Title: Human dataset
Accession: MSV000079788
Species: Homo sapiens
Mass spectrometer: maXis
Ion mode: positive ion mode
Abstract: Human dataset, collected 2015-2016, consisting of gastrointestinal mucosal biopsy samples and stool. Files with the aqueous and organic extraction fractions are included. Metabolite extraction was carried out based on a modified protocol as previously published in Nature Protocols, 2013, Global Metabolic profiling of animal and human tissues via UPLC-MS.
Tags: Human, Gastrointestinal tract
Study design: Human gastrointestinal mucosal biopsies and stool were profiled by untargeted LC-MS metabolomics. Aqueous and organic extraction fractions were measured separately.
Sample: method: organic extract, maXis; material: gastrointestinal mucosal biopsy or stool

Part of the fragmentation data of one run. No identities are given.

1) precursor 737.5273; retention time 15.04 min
101.129;51.22, 117.093;52.88, 157.102;43.80, 157.123;100.00, 158.127;47.12, 158.964;71.92, 173.154;52.88, 174.160;40.50, 177.121;86.77, 185.131;48.75, 194.039;43.80, 207.141;41.33, 226.972;51.22, 243.175;43.80, 313.191;40.50, 362.925;51.22, 544.355;41.33, 664.774;42.14, 730.829;44.63, 734.261;47.92, 734.498;42.97, 735.511;52.05

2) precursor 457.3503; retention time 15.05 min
132.984;8.83, 173.067;8.83, 186.997;7.73, 203.077;12.14, 207.070;8.39, 212.039;9.71, 238.948;7.95, 252.126;9.94, 252.872;11.48, 254.048;8.39, 321.958;10.38, 327.240;6.84, 346.059;9.49, 360.115;9.71, 390.140;7.06, 413.204;8.61, 454.344;6.62, 455.066;8.39, 455.334;13.46, 455.384;9.05, 457.352;100.00

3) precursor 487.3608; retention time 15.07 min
158.969;10.05, 184.887;9.58, 186.974;9.34, 199.935;7.48, 204.076;9.11, 216.923;8.64, 220.979;11.45, 226.888;12.85, 226.948;7.24, 251.021;7.24, 252.977;12.62, 279.007;9.11, 283.051;8.18, 301.072;7.24, 319.094;7.95, 323.127;8.64, 333.193;7.71, 404.977;8.18, 427.349;7.71, 485.346;16.36, 485.381;24.06, 487.362;100.00

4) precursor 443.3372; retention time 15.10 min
138.953;6.10, 148.993;7.09, 170.029;10.63, 215.099;6.10, 226.957;11.02, 231.071;6.70, 274.096;9.25, 288.937;9.06, 311.120;6.10, 329.071;7.87, 359.190;5.91, 374.224;5.91, 408.307;4.92, 441.337;14.76, 443.336;100.00

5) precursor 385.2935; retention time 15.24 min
107.965;7.78, 128.955;6.60, 140.142;6.26, 170.035;8.80, 204.970;7.78, 217.015;7.45, 218.937;6.26, 218.998;5.75, 219.977;7.10, 234.100;7.62, 247.098;5.92, 250.177;6.26, 267.093;6.43, 327.200;5.08, 368.254;6.26, 382.341;6.09, 383.244;5.25, 383.308;32.84, 385.296;100.00

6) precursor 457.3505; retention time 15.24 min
132.986;11.29, 135.002;9.45, 158.964;15.44, 184.892;10.14, 184.993;10.83, 185.892;7.37, 190.908;9.22, 205.044;7.60, 212.228;7.84, 222.993;10.83, 249.026;7.14, 250.186;12.90, 252.116;8.06, 254.051;7.84, 254.124;8.06, 286.958;6.92, 300.233;11.98, 320.104;8.29, 377.183;8.98, 414.249;7.37, 415.108;7.14, 457.351;100.00

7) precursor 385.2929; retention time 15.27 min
119.964;12.73, 121.098;9.26, 134.998;9.03, 149.039;9.26, 158.964;8.56, 170.036;10.19, 174.100;12.04, 181.027;6.95, 182.019;9.49, 227.032;7.18, 252.105;6.95, 253.037;10.65, 271.056;7.87, 296.338;8.10, 318.198;7.64, 318.997;8.33, 324.179;8.10, 328.054;15.28, 342.185;7.64, 383.268;8.56, 383.316;22.68, 385.293;100.00

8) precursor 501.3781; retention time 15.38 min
107.964;9.31, 119.059;6.33, 158.965;25.32, 161.016;7.45, 184.887;7.82, 187.840;7.82, 191.139;6.89, 213.011;5.96, 219.225;7.82, 222.057;6.89, 226.952;21.79, 251.002;6.52, 296.085;7.45, 298.026;6.33, 301.106;6.15, 341.217;9.87, 461.050;6.15, 464.569;6.70, 498.501;6.89, 498.844;9.50, 499.370;12.48, 501.377;100.00

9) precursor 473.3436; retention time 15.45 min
132.990;10.82, 135.007;8.44, 158.097;8.66, 162.012;8.23, 204.025;8.66, 232.980;8.66, 240.063;12.55, 254.044;7.57, 268.963;8.44, 290.960;7.36, 295.092;8.01, 307.005;10.61, 335.018;11.04, 336.986;8.66, 345.255;7.79, 346.317;9.95, 367.021;7.57, 406.154;7.36, 410.897;7.36, 471.357;28.78, 471.423;10.82, 473.346;100.00

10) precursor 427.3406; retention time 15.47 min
147.012;13.67, 158.962;22.27, 170.032;14.45, 190.905;11.72, 191.976;16.41, 205.044;14.84, 206.068;11.72, 217.050;12.89, 221.968;15.62, 226.961;26.95, 227.079;12.89, 230.046;14.06, 291.075;18.36, 301.185;13.28, 345.236;13.28, 425.388;17.19, 425.478;17.58, 427.341;100.00

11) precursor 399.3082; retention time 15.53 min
109.098;7.69, 124.044;15.58, 132.106;9.27, 156.987;7.10, 161.015;8.87, 176.067;6.90, 184.889;8.09, 215.940;8.09, 242.127;9.86, 243.073;10.65, 246.098;6.51, 261.106;6.90, 272.969;8.09, 279.146;9.27, 284.975;6.90, 303.025;7.10, 313.141;8.09, 355.206;8.09, 384.327;8.28, 397.176;6.51, 397.293;6.31, 399.311;100.00

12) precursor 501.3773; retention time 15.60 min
110.106;9.78, 158.963;24.67, 162.993;16.66, 181.943;8.22, 223.986;12.89, 226.953;21.11, 227.959;8.22, 229.009;9.33, 231.982;8.89, 248.988;7.56, 252.872;9.78, 267.105;8.89, 284.099;10.44, 294.931;14.89, 295.140;12.67, 296.992;9.11, 352.970;8.67, 366.971;10.44, 400.232;8.67, 435.245;8.45, 455.120;8.00, 501.379;100.00

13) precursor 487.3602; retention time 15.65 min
132.991;15.60, 133.993;6.93, 147.002;6.24, 150.932;6.41, 172.983;7.62, 212.123;7.45, 217.088;6.41, 239.037;8.32, 247.974;8.49, 266.988;6.41, 282.163;7.80, 284.948;8.67, 317.183;7.45, 321.233;7.45, 378.195;6.93, 419.253;6.41, 421.215;6.93, 429.296;7.80, 443.246;7.62, 485.362;12.30, 485.430;7.10, 487.361;100.00

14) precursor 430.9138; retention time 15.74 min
111.048;11.43, 158.967;34.86, 161.207;7.42, 184.884;10.22, 192.072;6.21, 199.007;8.01, 226.953;25.24, 295.092;8.62, 311.294;9.02, 317.044;17.83, 318.002;6.81, 343.230;6.21, 347.217;6.01, 374.184;6.01, 399.431;12.02, 428.313;8.42, 428.344;13.43, 429.317;100.00

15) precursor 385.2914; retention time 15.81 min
120.975;5.80, 132.988;7.68, 162.996;5.46, 170.029;5.97, 175.146;5.12, 179.140;6.82, 184.886;5.12, 184.986;9.56, 216.929;5.46, 252.119;7.34, 289.075;6.65, 298.204;5.80, 315.181;5.63, 317.218;9.39, 318.204;5.80, 320.990;6.31, 327.235;5.80, 372.992;5.80, 383.134;5.63, 383.277;6.99, 383.314;9.22, 385.289;100.00

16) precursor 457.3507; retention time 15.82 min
132.987;9.36, 135.002;8.81, 149.021;8.62, 166.026;6.79, 184.978;9.17, 199.122;8.44, 213.042;8.26, 218.086;6.05, 221.100;8.62, 229.084;5.87, 243.948;6.05, 254.048;8.62, 287.126;5.69, 313.133;8.81, 315.193;7.34, 322.968;7.53, 353.071;5.69, 389.989;7.89, 401.235;7.15, 452.749;8.62, 455.333;6.79, 457.347;100.00

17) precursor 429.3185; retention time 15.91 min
120.977;12.43, 135.009;12.70, 156.947;10.31, 156.989;12.70, 158.966;51.07, 161.012;10.58, 175.033;11.64, 191.989;10.58, 195.023;13.76, 226.950;10.31, 226.983;10.31, 234.090;8.73, 284.155;10.58, 299.356;9.79, 301.049;12.70, 325.132;10.85, 345.231;15.34, 346.208;10.05, 365.146;9.79, 427.301;52.10, 427.340;68.51, 429.318;100.00

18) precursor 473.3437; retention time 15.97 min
100.997;13.46, 135.004;9.14, 147.050;7.45, 181.951;7.45, 184.894;9.61, 238.956;7.45, 251.026;7.93, 259.141;10.34, 262.922;7.45, 269.014;8.89, 322.983;11.06, 350.014;9.61, 355.212;14.66, 358.977;9.61, 360.241;7.69, 394.217;8.89, 433.023;9.14, 471.201;10.10, 471.270;9.61, 471.328;26.20, 471.363;39.89, 473.344;100.00

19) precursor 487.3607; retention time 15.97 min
107.972;12.77, 120.986;17.55, 164.123;10.37, 170.965;10.37, 175.101;9.31, 181.951;10.64, 186.943;10.37, 187.011;13.29, 200.944;16.49, 205.046;8.51, 217.080;14.37, 254.046;11.17, 254.948;9.05, 267.105;17.29, 283.974;11.17, 335.191;9.05, 343.219;8.78, 431.301;9.58, 458.338;11.44, 485.344;10.91, 485.388;13.56, 487.360;100.00

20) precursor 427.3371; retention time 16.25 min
107.961;38.04, 132.997;25.34, 135.003;57.03, 136.002;39.43, 150.978;25.34, 158.962;90.14, 190.901;24.65, 190.967;30.27, 197.018;23.24, 204.001;26.05, 222.041;22.53, 226.950;40.84, 238.006;23.94, 241.102;28.88, 245.101;22.53, 273.152;23.94, 279.008;22.53, 289.152;24.65, 290.996;21.83, 359.022;29.57, 424.992;21.83, 427.338;100.00

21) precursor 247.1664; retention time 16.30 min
106.069;6.26, 107.060;10.21, 124.086;100.00, 125.089;12.52, 125.114;4.99, 147.081;5.80, 148.088;36.30, 149.106;5.69, 161.113;6.96, 163.122;4.87, 164.110;5.22, 165.115;12.88, 174.104;4.29, 175.124;4.53, 188.119;4.29, 189.113;11.02, 190.113;4.64, 190.137;4.06, 191.168;5.34, 206.144;6.61, 208.184;4.87, 245.210;4.99

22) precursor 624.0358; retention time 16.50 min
477.993;5.54, 540.010;15.01, 558.020;4.80, 622.033;100.00

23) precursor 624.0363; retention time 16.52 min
477.992;4.84, 540.009;13.85, 558.018;4.35, 622.032;100.00

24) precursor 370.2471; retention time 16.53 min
107.060;6.70, 124.087;100.00, 125.091;8.25, 148.089;21.24, 165.114;16.91, 189.114;14.54, 247.165;6.29, 247.947;4.98, 254.899;4.25, 312.178;4.00, 319.000;4.00

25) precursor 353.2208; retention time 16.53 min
124.087;19.40, 148.088;41.48, 172.087;5.81, 189.113;5.29, 213.124;4.57, 230.142;100.00, 231.142;11.89, 295.174;4.38

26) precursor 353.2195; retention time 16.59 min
124.088;15.60, 148.087;64.60, 149.090;11.40, 189.115;6.32, 230.141;100.00, 231.144;13.26

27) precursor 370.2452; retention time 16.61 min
107.061;4.16, 124.086;100.00, 125.089;5.83, 126.092;4.40, 148.086;11.57, 165.113;7.32, 189.114;5.79, 206.136;4.69, 230.142;4.93, 313.942;4.93

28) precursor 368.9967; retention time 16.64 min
100.969;9.15, 108.063;8.98, 124.085;100.00, 125.090;12.98, 148.089;9.48, 160.997;11.82, 165.113;11.82, 170.879;9.15, 229.960;11.82, 233.009;9.99, 233.973;9.15, 245.935;8.98, 247.929;15.48, 266.851;10.48, 269.958;12.31, 271.002;10.31, 276.991;9.15, 302.826;11.32, 311.945;10.82, 313.942;10.98, 321.349;11.32, 355.960;10.15

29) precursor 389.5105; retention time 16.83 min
149.025;55.08, 186.967;100.00, 188.918;52.88, 245.932;49.27, 247.932;63.04, 270.974;95.65, 290.983;57.23, 297.987;52.88, 307.992;91.31, 317.997;52.88

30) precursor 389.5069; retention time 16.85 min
127.885;46.39, 174.903;45.19, 229.924;100.00, 243.936;44.58, 247.932;96.39, 279.978;50.00, 290.991;71.09, 297.987;44.58, 320.011;53.03, 330.905;54.20, 371.962;45.19, 373.966;65.67, 375.954;53.61

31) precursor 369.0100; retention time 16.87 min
100.968;85.40, 124.085;63.48, 212.917;52.83, 229.920;100.00, 239.132;55.08, 245.939;56.20, 246.979;51.71, 247.933;65.72, 257.141;50.59, 297.990;83.15, 309.000;56.74, 331.951;74.17, 332.936;64.06, 351.964;60.69, 353.955;71.92, 355.955;99.41

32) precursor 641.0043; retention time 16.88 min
141.959;10.66, 156.885;10.21, 244.924;10.88, 245.944;10.66, 264.927;12.47, 319.017;13.15, 323.079;12.47, 362.902;11.79, 379.372;10.66, 398.894;11.11, 455.991;16.32, 457.022;11.11, 481.054;11.34, 491.847;10.43, 518.001;12.70, 529.860;11.79, 542.015;13.38, 557.440;11.34, 580.055;15.42, 582.019;30.15, 602.022;100.00, 603.016;14.51

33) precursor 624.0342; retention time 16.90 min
477.990;4.83, 540.007;11.85, 558.018;4.39, 622.032;100.00

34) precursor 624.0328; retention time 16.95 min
477.989;4.61, 540.005;11.65, 622.029;100.00
